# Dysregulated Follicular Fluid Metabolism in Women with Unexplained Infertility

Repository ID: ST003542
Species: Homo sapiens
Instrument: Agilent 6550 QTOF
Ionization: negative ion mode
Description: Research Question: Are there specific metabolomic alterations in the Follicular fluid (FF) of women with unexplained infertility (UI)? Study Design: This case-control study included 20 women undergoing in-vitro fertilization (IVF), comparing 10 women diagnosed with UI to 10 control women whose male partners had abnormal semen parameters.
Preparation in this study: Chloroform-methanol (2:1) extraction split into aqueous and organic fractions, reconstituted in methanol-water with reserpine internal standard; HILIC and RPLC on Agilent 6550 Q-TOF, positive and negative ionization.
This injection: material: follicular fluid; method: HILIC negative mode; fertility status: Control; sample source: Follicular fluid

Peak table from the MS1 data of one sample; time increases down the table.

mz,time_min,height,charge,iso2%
247.0430,8.13,2.7e2,-,-
189.0361,8.15,6.5e2,-,-
264.9906,8.15,5.6e2,-,-
158.9776,8.16,8.5e2,-,-
166.9942,8.16,5.1e2,-,-
253.8232,8.16,3.4e2,-,-
644.2476,8.16,2.6e2,-,-
184.8741,8.23,6.2e2,-,-
274.8290,8.23,3.9e2,-,-
222.8415,8.23,3.6e2,-,-
220.9847,8.28,4.4e2,-,-
196.9843,8.28,3.6e2,-,-
113.0230,8.28,3.3e2,-,-
171.8302,8.30,7.2e2,-,-
180.9897,8.31,6.8e2,-,-
643.2373,8.31,5.2e2,-,-
171.0198,8.31,4.2e2,-,-
175.8287,8.31,4.0e2,-,-
371.9046,8.31,2.7e2,-,-
237.0906,8.35,7.8e2,-,-
163.0010,8.35,7.7e2,-,-
172.5374,8.35,6.0e2,-,-
192.9918,8.35,6.0e2,-,-
258.8192,8.35,5.8e2,-,-
183.8342,8.35,4.1e2,-,-
161.8391,8.42,7.5e2,-,-
220.8449,8.42,7.3e2,-,-
173.0348,8.42,6.7e2,-,-
170.9882,8.46,6.2e2,-,-
125.0232,8.46,5.2e2,-,-
333.8376,8.46,5.0e2,-,-
226.9786,8.48,8.5e2,-,-
654.2753,8.48,6.8e2,-,-
217.8499,8.48,5.9e2,-,-
271.8311,8.48,4.9e2,-,-
253.8265,8.48,3.9e2,-,-
218.9867,8.49,3.5e2,-,-
179.8352,8.51,7.8e2,-,-
379.0091,8.51,5.5e2,-,-
318.0541,8.51,3.9e2,-,-
